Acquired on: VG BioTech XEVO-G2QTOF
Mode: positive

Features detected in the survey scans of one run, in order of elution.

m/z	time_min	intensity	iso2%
83.085	10.91	1.4e2	-
483.410	10.91	1.1e2	-
371.255	10.92	3.6e2	-
422.383	10.92	2.6e2	-
263.234	10.92	1.6e2	-
102.092	10.92	1.4e2	-
109.520	10.92	1.2e2	-
289.274	10.92	1.1e2	-
349.172	10.92	1.1e2	-
570.462	10.93	2.1e2	-
354.410	10.93	1.5e2	-
263.243	10.93	1.4e2	-
95.084	10.93	1.4e2	-
167.104	10.93	1.3e2	-
927.246	10.93	1.3e2	-
184.980	10.93	1.2e2	-
415.280	10.93	4.0e2	-
171.151	10.93	3.6e2	-
317.213	10.93	3.2e2	-
373.255	10.93	3.1e2	-
591.385	10.93	2.8e2	-
635.409	10.93	2.1e2	-
378.335	10.93	2.1e2	-
182.985	10.93	1.6e2	-
315.193	10.93	1.5e2	-
503.318	10.93	1.4e2	-
509.402	10.93	1.2e2	-
291.193	10.93	1.1e2	-
615.488	10.93	1.1e2	-
503.339	10.94	4.2e2	-
599.410	10.94	3.9e2	-
421.349	10.94	3.8e2	-
100.076	10.94	3.2e2	-
265.252	10.94	2.4e2	-
383.256	10.94	2.2e2	-
394.345	10.94	1.9e2	-
311.292	10.94	1.4e2	-
299.198	10.94	1.4e2	-
615.415	10.94	1.1e2	-
251.188	10.97	2.3e2	-
355.070	10.97	2.0e2	-
223.986	10.98	3.6e2	-
153.127	10.98	3.0e2	-
151.096	10.98	2.2e2	-
279.160	10.98	2.0e2	-
199.165	10.98	2.0e2	-
202.177	10.98	1.9e2	-
439.380	10.98	1.6e2	-
158.155	10.98	1.4e2	-
415.287	10.99	3.5e2	-
367.189	10.99	1.7e2	-
253.214	10.99	1.3e2	-
187.126	11.00	3.5e2	-
124.087	11.00	3.0e2	-
282.254	11.00	2.2e2	-
195.122	11.00	1.9e2	-
199.203	11.00	1.8e2	-
198.148	11.00	1.2e2	-
658.501	11.00	1.2e2	-
419.320	11.00	1.2e2	-
235.133	11.01	2.8e2	-
153.139	11.01	2.6e2	-
268.086	11.01	2.5e2	-
293.211	11.01	2.4e2	-
170.093	11.01	2.4e2	-
351.195	11.01	2.0e2	-
254.156	11.03	3.4e2	-
136.019	11.03	2.2e2	-
465.381	11.03	1.4e2	-
384.345	11.03	1.3e2	-
86.079	11.03	1.1e2	-
143.125	11.04	3.6e2	-
184.987	11.04	1.9e2	-
237.223	11.04	1.4e2	-
185.116	11.04	1.2e2	-
635.423	11.04	1.1e2	-
591.394	11.05	1.4e2	-
614.476	11.05	1.4e2	-
142.097	11.06	3.4e2	-
289.139	11.06	2.2e2	-
279.091	11.06	2.1e2	-
103.954	11.06	1.6e2	-
279.161	11.08	1.7e2	-
268.265	11.08	1.6e2	-
202.181	11.11	3.3e2	-
315.252	11.11	3.3e2	-
251.184	11.11	2.4e2	-
225.167	11.11	2.2e2	-
284.915	11.11	1.5e2	-
542.261	11.11	1.2e2	-
284.262	11.13	1.7e2	-
415.187	11.13	1.5e2	-
265.246	11.13	1.3e2	-
179.063	11.13	1.1e2	-
591.398	11.13	1.1e2	-
459.328	11.14	2.5e2	-
351.200	11.14	1.7e2	-
233.078	11.14	1.4e2	-
169.087	11.15	1.7e2	-
353.205	11.15	1.6e2	-
525.234	11.15	1.5e2	-
191.964	11.15	1.5e2	-
139.989	11.16	1.6e2	-
283.257	11.17	3.1e2	-
245.111	11.17	1.7e2	-
235.140	11.17	1.6e2	-
136.023	11.17	1.6e2	-
281.244	11.19	2.1e2	-
184.986	11.20	3.2e2	-
245.115	11.20	2.9e2	-
297.238	11.20	1.7e2	-
251.193	11.20	1.6e2	-
499.109	11.24	2.0e2	-
226.178	11.24	1.3e2	-
401.210	11.24	1.2e2	-
289.143	11.25	3.4e2	-
236.141	11.26	3.1e2	-
207.159	11.26	2.7e2	-
351.192	11.26	2.3e2	-
349.181	11.26	2.0e2	-
295.231	11.26	1.7e2	-
565.150	11.26	1.5e2	-
235.181	11.27	4.1e2	-
234.965	11.27	2.4e2	-
391.283	11.27	2.2e2	-
353.201	11.27	1.9e2	-
354.406	11.27	1.7e2	-
200.165	11.27	1.7e2	-
90.506	11.27	1.2e2	-
309.224	11.28	1.4e2	-
423.312	11.29	2.3e2	-
399.195	11.29	1.4e2	-
103.131	11.29	1.2e2	-
279.099	11.30	1.6e2	-
112.020	11.30	1.3e2	-
353.213	11.30	1.2e2	-
245.121	11.31	2.5e2	-
354.411	11.31	2.3e2	-
275.127	11.31	1.6e2	-
191.960	11.31	1.6e2	-
198.149	11.31	1.5e2	-
254.148	11.31	1.5e2	-
158.120	11.31	1.4e2	-
103.958	11.31	1.4e2	-
59.060	11.31	1.2e2	-
140.106	11.32	1.9e2	-
279.231	11.32	1.3e2	-
525.224	11.33	3.1e2	-
367.190	11.33	2.8e2	-
365.172	11.34	2.8e2	-
225.169	11.34	2.4e2	-
236.149	11.34	2.3e2	-
236.966	11.34	1.7e2	-
297.243	11.34	1.4e2	-
207.155	11.34	1.3e2	-
256.262	11.34	1.1e2	-
224.174	11.35	2.2e2	-
233.081	11.35	1.8e2	-
142.093	11.35	1.7e2	-
295.228	11.35	1.1e2	-
283.263	11.38	2.4e2	-
184.989	11.38	1.8e2	-
413.171	11.38	1.2e2	-
565.146	11.39	1.8e2	-
384.348	11.39	1.4e2	-
622.282	11.40	1.6e2	-
611.178	11.40	1.2e2	-
647.247	11.41	3.0e2	-
182.189	11.41	1.8e2	-
153.144	11.42	1.2e2	-
170.096	11.43	3.6e2	-
367.181	11.43	1.8e2	-
353.206	11.43	1.6e2	-
354.404	11.43	1.6e2	-
647.270	11.43	1.3e2	-
70.064	11.43	1.2e2	-
525.235	11.44	1.9e2	-
275.121	11.44	1.1e2	-
415.186	11.45	1.3e2	-
525.214	11.46	1.7e2	-
335.210	11.46	1.7e2	-
275.127	11.46	1.7e2	-
112.088	11.46	1.3e2	-
111.019	11.47	3.0e2	-
367.187	11.47	2.5e2	-
240.153	11.47	2.1e2	-
941.607	11.51	3.7e2	-
167.035	11.51	2.7e2	-
409.273	11.51	2.4e2	-
187.122	11.51	1.8e2	-
436.340	11.51	1.8e2	-
512.306	11.52	4.0e2	-
289.140	11.52	3.8e2	-
345.039	11.52	1.3e2	-
534.333	11.52	1.1e2	-
430.238	11.53	4.0e2	-
354.416	11.53	2.3e2	-
112.016	11.53	1.6e2	-
347.184	11.53	1.5e2	-
633.118	11.53	1.2e2	-
202.177	11.54	3.6e2	-
941.635	11.54	3.1e2	-
102.091	11.54	1.6e2	-
512.795	11.54	1.4e2	-
191.957	11.54	1.4e2	-
526.307	11.54	1.2e2	-
854.550	11.55	3.0e2	-
942.621	11.55	2.8e2	-
612.509	11.55	2.6e2	-
811.545	11.55	2.3e2	-
468.278	11.55	2.0e2	-
413.170	11.55	1.1e2	-
656.535	11.56	3.7e2	-
399.190	11.56	1.5e2	-
102.074	11.56	1.4e2	-
610.182	11.56	1.4e2	-
766.548	11.56	1.4e2	-
556.837	11.56	1.3e2	-
700.561	11.57	3.2e2	-
744.585	11.57	3.0e2	-
512.298	11.57	2.7e2	-
142.095	11.57	1.6e2	-
613.503	11.57	1.2e2	-
171.147	11.57	3.8e2	-
490.298	11.57	3.0e2	-
767.521	11.57	1.9e2	-
251.185	11.57	1.5e2	-
634.453	11.58	3.3e2	-
136.023	11.58	1.9e2	-
158.118	11.58	1.4e2	-
524.455	11.59	2.7e2	-
855.580	11.59	2.5e2	-
942.614	11.59	1.8e2	-
409.164	11.59	1.4e2	-
129.108	11.59	1.1e2	-
766.525	11.60	3.9e2	-
458.330	11.60	1.9e2	-
744.576	11.60	1.5e2	-
468.269	11.60	1.5e2	-
701.563	11.60	1.2e2	-
810.552	11.61	2.9e2	-
767.505	11.61	2.7e2	-
897.619	11.61	2.6e2	-
512.309	11.61	2.4e2	-
365.179	11.61	1.7e2	-
236.964	11.61	1.8e2	-
142.099	11.61	1.6e2	-
112.017	11.61	1.6e2	-
786.465	11.61	1.4e2	-
202.180	11.64	3.8e2	-
140.107	11.64	2.2e2	-
546.381	11.64	2.2e2	-
678.455	11.64	2.0e2	-
235.183	11.64	1.7e2	-
277.102	11.64	1.3e2	-
534.316	11.64	1.2e2	-
337.210	11.64	1.2e2	-
222.856	11.64	1.1e2	-
363.152	11.66	1.9e2	-
231.094	11.66	1.8e2	-
721.499	11.67	3.1e2	-
399.200	11.67	1.7e2	-
235.177	11.68	2.3e2	-
189.958	11.68	1.5e2	-
765.535	11.69	2.5e2	-
187.126	11.69	1.9e2	-
336.203	11.69	1.5e2	-
369.188	11.69	1.4e2	-
182.189	11.69	1.4e2	-
511.270	11.69	1.2e2	-
353.219	11.70	1.6e2	-
207.157	11.70	1.4e2	-
279.092	11.70	1.3e2	-
415.193	11.70	1.2e2	-
321.129	11.70	1.2e2	-
279.096	11.71	1.6e2	-
459.262	11.71	1.2e2	-
367.196	11.71	2.8e2	-
420.321	11.71	2.5e2	-
565.149	11.71	1.8e2	-
898.574	11.71	1.3e2	-
236.149	11.72	2.6e2	-
240.163	11.72	2.5e2	-
409.153	11.72	1.9e2	-
234.962	11.72	1.8e2	-
149.022	11.72	1.4e2	-
225.164	11.72	1.2e2	-
429.234	11.73	2.6e2	-
275.127	11.73	1.6e2	-
383.184	11.73	1.6e2	-
129.064	11.74	1.8e2	-
525.239	11.74	1.8e2	-
633.450	11.74	1.4e2	-
102.075	11.74	1.1e2	-
401.194	11.74	1.1e2	-
130.161	11.75	2.6e2	-
129.110	11.75	1.5e2	-
369.196	11.75	1.3e2	-
254.155	11.76	3.2e2	-
354.409	11.76	2.5e2	-
413.183	11.76	1.4e2	-
347.186	11.76	1.4e2	-
638.418	11.76	1.2e2	-
130.158	11.79	3.3e2	-
589.401	11.79	1.9e2	-
379.151	11.79	1.4e2	-
236.966	11.80	1.9e2	-
677.464	11.80	1.8e2	-
184.985	11.80	1.3e2	-
897.582	11.80	1.3e2	-
235.132	11.80	1.2e2	-
240.155	11.81	2.5e2	-
235.181	11.81	2.0e2	-
638.426	11.81	1.3e2	-
399.202	11.82	2.5e2	-
236.960	11.82	1.6e2	-
171.151	11.83	3.4e2	-
111.019	11.83	2.2e2	-
100.079	11.83	1.2e2	-
365.174	11.84	2.6e2	-
813.515	11.84	2.2e2	-
255.156	11.84	1.1e2	-
225.171	11.84	1.1e2	-
236.139	11.85	2.4e2	-
354.402	11.85	1.7e2	-
413.186	11.85	1.2e2	-
353.208	11.85	3.0e2	-
813.477	11.85	2.7e2	-
202.179	11.85	2.4e2	-
399.187	11.85	1.8e2	-
236.969	11.85	1.2e2	-
146.981	11.87	3.0e2	-
171.148	11.87	2.9e2	-
233.080	11.87	2.4e2	-
122.924	11.87	2.3e2	-
367.179	11.87	1.8e2	-
369.210	11.87	1.7e2	-
207.160	11.87	1.5e2	-
415.184	11.87	1.4e2	-
281.293	11.87	1.4e2	-
201.131	11.87	1.4e2	-
526.315	11.88	2.6e2	-
525.215	11.88	2.2e2	-
548.321	11.88	1.8e2	-
837.505	11.88	1.5e2	-
228.197	11.88	1.4e2	-
170.096	11.89	3.5e2	-
240.163	11.89	1.9e2	-
367.199	11.89	1.1e2	-
351.199	11.92	2.1e2	-
548.837	11.92	1.8e2	-
279.090	11.92	1.3e2	-
482.292	11.93	1.9e2	-
570.338	11.93	1.6e2	-
129.065	11.93	1.5e2	-
164.936	11.93	1.4e2	-
222.850	11.93	1.2e2	-
527.318	11.94	2.4e2	-
142.095	11.94	1.1e2	-
254.154	11.95	3.1e2	-
236.959	11.95	2.6e2	-
354.412	11.95	2.4e2	-
236.145	11.95	2.1e2	-
409.174	11.95	1.7e2	-
337.216	11.95	1.4e2	-
234.957	11.95	1.4e2	-
428.994	11.95	1.3e2	-
339.338	11.96	1.6e2	-
516.361	11.96	1.4e2	-
839.583	11.96	1.2e2	-
860.661	11.96	1.2e2	-
794.545	11.97	2.1e2	-
838.592	11.97	1.7e2	-
772.608	11.97	1.7e2	-
549.329	11.97	1.4e2	-
516.354	11.97	1.4e2	-
661.478	11.97	3.8e2	-
422.297	11.97	2.0e2	-
279.096	11.97	1.5e2	-
548.341	11.97	1.5e2	-
365.174	11.98	3.0e2	-
236.142	11.98	2.0e2	-
525.227	11.98	1.9e2	-
881.620	11.98	1.8e2	-
140.108	11.98	1.7e2	-
429.238	11.98	1.6e2	-
927.613	11.98	1.2e2	-
111.092	11.98	1.1e2	-
526.312	11.99	2.7e2	-
504.813	11.99	2.1e2	-
187.127	12.00	2.5e2	-
102.075	12.00	2.1e2	-
233.079	12.00	1.8e2	-
351.189	12.01	4.1e2	-
705.469	12.01	1.7e2	-
367.197	12.01	1.5e2	-
381.155	12.01	1.4e2	-
617.436	12.01	3.7e2	-
334.048	12.01	1.1e2	-
705.519	12.01	1.1e2	-
